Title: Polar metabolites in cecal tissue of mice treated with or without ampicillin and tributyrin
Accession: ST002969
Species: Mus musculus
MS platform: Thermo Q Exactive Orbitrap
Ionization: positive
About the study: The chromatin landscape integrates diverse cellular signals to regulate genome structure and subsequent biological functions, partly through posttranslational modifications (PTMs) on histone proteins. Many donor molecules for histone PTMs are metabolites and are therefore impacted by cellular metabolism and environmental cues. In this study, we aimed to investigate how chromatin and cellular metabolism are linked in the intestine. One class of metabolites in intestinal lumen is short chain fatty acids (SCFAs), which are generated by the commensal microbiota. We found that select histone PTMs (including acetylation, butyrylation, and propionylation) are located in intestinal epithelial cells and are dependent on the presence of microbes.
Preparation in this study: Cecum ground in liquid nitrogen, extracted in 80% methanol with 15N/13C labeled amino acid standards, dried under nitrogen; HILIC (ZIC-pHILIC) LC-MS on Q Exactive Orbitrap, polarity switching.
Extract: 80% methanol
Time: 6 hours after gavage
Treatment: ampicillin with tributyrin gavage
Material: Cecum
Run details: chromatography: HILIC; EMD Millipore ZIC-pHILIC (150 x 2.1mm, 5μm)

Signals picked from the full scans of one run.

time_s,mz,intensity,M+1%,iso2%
769,114.091,3.2e5,-,-
769,106.086,2.3e5,-,-
769,138.600,9.4e4,-,-
769,175.091,9.2e4,-,-
769,249.045,8.6e4,-,-
769,159.076,7.9e4,-,-
769,304.139,6.7e4,-,-
769,230.122,6.1e4,-,-
769,222.097,6.1e4,-,-
769,487.280,8.9e4,25,-
769,444.142,8.0e4,-,-
771,247.140,3.8e5,-,-
771,113.034,9.6e4,-,-
771,422.159,9.0e4,-,-
771,404.149,8.9e4,-,-
771,126.055,7.4e4,-,-
771,232.118,6.5e4,-,-
771,795.275,6.1e4,-,-
771,468.141,6.0e4,-,-
771,465.208,5.9e4,20,-
773,385.129,2.7e5,-,-
773,203.103,1.7e5,-,-
773,218.102,1.7e5,-,-
773,363.086,1.2e5,-,-
773,278.211,8.4e4,-,-
773,491.180,6.6e5,16,4
773,507.154,3.5e5,18,10
773,565.155,5.8e4,-,-
775,166.053,5.9e5,-,-
775,336.087,3.1e5,-,-
775,71.073,2.0e5,-,-
775,474.164,1.7e5,24,-
775,550.133,8.1e4,20,-
775,533.295,7.3e4,21,-
775,701.244,6.1e4,-,-
777,60.081,1.6e5,-,-
777,57.033,8.6e4,-,-
777,469.198,6.3e5,17,-
777,748.282,3.9e5,27,11
777,445.163,2.5e5,-,-
777,545.181,1.3e5,-,-
777,840.290,9.3e4,40,22
777,764.256,9.1e4,31,-
777,440.061,8.9e4,15,-
777,631.741,8.9e4,75,-
777,486.221,8.8e4,-,-
777,583.188,7.7e4,34,-
777,658.741,7.3e4,58,-
777,451.187,7.2e4,-,-
777,530.190,5.7e4,51,-
779,58.065,5.1e5,-,-
779,361.087,4.2e5,-,-
779,58.064,3.5e5,-,-
779,59.073,2.0e5,-,-
779,245.113,1.9e5,-,-
779,665.746,5.9e5,20,-
779,783.299,5.2e5,57,-
779,662.737,3.3e5,12,-
779,673.733,3.2e5,51,-
779,802.283,2.9e5,26,-
779,666.247,2.3e5,51,-
779,534.186,2.2e5,41,-
779,537.697,1.6e5,-,-
779,593.190,1.5e5,25,-
779,794.798,1.4e5,-,-
779,802.785,1.1e5,69,-
779,619.186,1.1e5,-,-
779,627.172,9.8e4,26,-
780,184.073,4.5e5,-,-
780,98.984,3.4e5,-,-
780,57.045,3.3e5,-,-
781,522.202,3.3e5,-,-
781,791.289,1.5e5,56,-
781,663.238,1.1e5,17,-
781,541.208,9.0e4,-,-
782,600.267,9.7e4,-,-
784,487.198,4.3e5,22,6
784,463.181,2.4e5,45,-
784,493.153,2.4e5,16,-
784,684.237,2.2e5,25,13
784,580.285,7.8e4,23,-
784,766.283,7.5e4,-,-
786,204.123,3.8e5,-,-
786,777.351,6.0e5,28,7
786,786.163,3.2e5,31,9
786,799.332,1.1e5,30,-
786,744.301,8.4e4,36,-
786,815.306,5.7e4,-,-
788,542.233,4.6e5,18,5
788,618.268,7.4e4,28,-
790,115.050,4.8e5,-,-
790,673.301,2.0e5,22,-
790,782.387,1.5e5,29,7
790,804.369,1.1e5,33,-
790,558.205,9.3e4,19,12
790,689.274,8.5e4,27,11
792,509.181,8.9e4,-,-
793,264.143,5.3e5,-,-
793,79.021,3.8e5,-,-
794,678.337,1.4e5,25,5
794,656.354,1.2e5,23,-
794,809.406,1.2e5,36,8
794,825.379,1.0e5,30,13
794,547.268,7.3e4,13,-
794,787.424,6.9e4,29,-
794,694.310,6.8e4,25,-
794,754.373,5.7e4,32,-
795,87.055,3.7e5,-,-
796,547.254,8.8e4,42,21
796,588.110,6.1e4,20,-
797,57.045,7.2e5,-,-
799,285.128,5.1e5,-,-
799,361.165,4.8e5,-,-
799,151.035,2.7e5,-,-
801,343.164,6.3e5,-,-
801,274.092,3.9e5,-,-
805,247.129,2.9e5,-,-
805,268.052,2.4e5,-,-
805,124.087,1.7e5,-,-
805,72.081,1.7e5,-,-
807,250.051,7.2e5,-,-
807,131.081,7.0e5,-,-
807,234.077,5.7e5,-,-
807,102.091,3.1e5,-,-
807,160.076,2.5e5,-,-
807,198.087,2.2e5,-,-
807,58.065,1.3e5,-,-
807,538.175,1.4e5,22,9
807,554.149,6.6e4,23,10
807,576.194,6.2e4,22,-
809,91.052,3.5e5,-,-
809,161.092,2.2e5,-,-
809,395.095,2.2e5,-,-
809,381.079,2.2e5,-,-
809,177.102,2.0e5,-,-
809,146.980,1.4e5,-,-
809,337.110,1.1e5,-,-
809,143.081,1.0e5,-,-
809,151.096,8.9e4,-,-
809,593.267,8.2e4,27,7
810,167.093,6.7e5,-,-
810,107.065,2.8e5,-,-
810,121.062,2.4e5,-,-
810,78.067,2.0e5,-,-
810,286.140,1.6e5,-,-
810,148.097,1.5e5,-,-
810,172.116,1.5e5,-,-
810,228.196,1.0e5,-,-
811,590.209,9.9e4,22,6
812,90.091,6.4e5,-,-
812,229.118,6.3e5,-,-
812,56.050,5.0e5,-,-
812,140.034,4.9e5,-,-
812,60.081,1.6e5,-,-
812,60.044,1.4e5,-,-
812,121.105,1.4e5,-,-
812,112.050,1.3e5,-,-
812,58.065,1.3e5,-,-
812,147.113,1.1e5,-,-
812,100.050,7.6e4,-,-
812,276.119,7.1e4,-,-
812,119.118,6.7e4,-,-
813,446.187,1.9e5,19,-
813,476.198,1.6e5,22,5
814,122.081,1.5e5,-,-
814,188.092,1.5e5,-,-
814,244.191,1.3e5,-,-
814,147.089,9.8e4,-,-
814,264.119,8.8e4,-,-
814,200.040,7.8e4,-,-
814,100.039,7.2e4,-,-
814,76.039,6.7e4,-,-
814,98.071,6.7e4,-,-
815,735.253,1.5e5,30,8
816,116.070,5.8e5,-,-
816,112.087,5.3e5,-,-
816,176.092,3.9e5,-,-
816,194.033,3.6e5,-,-
816,95.060,2.8e5,-,-
816,106.086,2.5e5,-,-
816,160.108,2.4e5,-,-
816,344.091,1.2e5,-,-
816,99.055,1.1e5,-,-
816,118.122,1.0e5,-,-
816,241.154,9.8e4,-,-
816,155.106,9.5e4,-,-
816,285.013,9.3e4,-,-
816,277.199,9.2e4,-,-
816,81.044,8.4e4,-,-
816,170.081,7.1e4,-,-
816,113.034,6.8e4,-,-
816,103.050,6.4e4,-,-
817,534.191,7.4e4,22,7
818,269.039,2.6e5,-,-
818,262.128,2.5e5,-,-
818,111.055,2.2e5,-,-
818,146.081,1.9e5,-,-
818,296.116,1.8e5,-,-
818,200.066,1.3e5,-,-
818,298.097,1.3e5,-,-
